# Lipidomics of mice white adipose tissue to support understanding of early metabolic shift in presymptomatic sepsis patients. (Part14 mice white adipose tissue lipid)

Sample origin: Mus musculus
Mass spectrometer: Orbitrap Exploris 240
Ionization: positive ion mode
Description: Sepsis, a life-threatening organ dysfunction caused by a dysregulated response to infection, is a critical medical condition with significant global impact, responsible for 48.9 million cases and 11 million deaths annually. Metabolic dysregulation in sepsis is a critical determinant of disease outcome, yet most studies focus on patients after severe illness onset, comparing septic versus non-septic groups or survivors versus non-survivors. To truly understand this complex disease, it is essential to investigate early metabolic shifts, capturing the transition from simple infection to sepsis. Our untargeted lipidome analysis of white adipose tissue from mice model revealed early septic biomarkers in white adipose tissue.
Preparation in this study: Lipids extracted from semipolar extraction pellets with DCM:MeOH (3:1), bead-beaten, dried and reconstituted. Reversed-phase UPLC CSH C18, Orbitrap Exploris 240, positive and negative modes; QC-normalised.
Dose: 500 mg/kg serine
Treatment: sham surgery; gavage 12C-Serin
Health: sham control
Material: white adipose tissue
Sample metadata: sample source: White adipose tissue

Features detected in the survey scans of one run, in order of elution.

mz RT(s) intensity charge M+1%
787.107 266 1.7e5 1 35
667.177 267 9.4e5 1 65
780.191 267 5.5e5 1 64
730.245 267 4.9e5 - -
808.223 267 2.2e5 - -
723.143 267 1.6e5 - -
836.255 267 1.6e5 1 65
745.154 267 1.6e5 1 73
707.169 267 1.6e5 1 54
758.276 268 3.9e5 1 73
732.244 268 2.9e5 - -
422.399 268 1.4e6 1 35
445.120 269 1.6e6 1 40
580.228 269 6.4e5 1 54
355.070 269 5.1e5 1 26
239.095 269 2.5e5 - -
354.300 269 2.0e5 2 54
221.084 270 3.1e5 - -
535.170 270 2.3e5 1 53
573.126 270 1.6e5 1 51
972.164 270 3.8e5 1 96
423.326 271 1.2e6 - -
446.315 271 3.2e5 1 28
205.122 271 1.9e5 - -
431.068 272 1.6e5 - -
806.508 272 3.0e5 1 60
843.603 273 1.8e6 1 59
857.615 273 1.5e6 1 52
828.565 273 3.8e5 - -
842.579 273 3.5e5 - -
815.568 273 3.0e5 1 45
219.174 273 2.8e5 - -
827.567 273 2.4e5 - -
823.603 274 4.9e5 1 52
412.306 274 2.4e5 2 66
714.250 274 1.8e5 1 69
892.542 274 1.6e5 - -
787.596 274 1.5e5 - -
297.082 275 4.5e5 1 27
779.251 275 1.5e5 - -
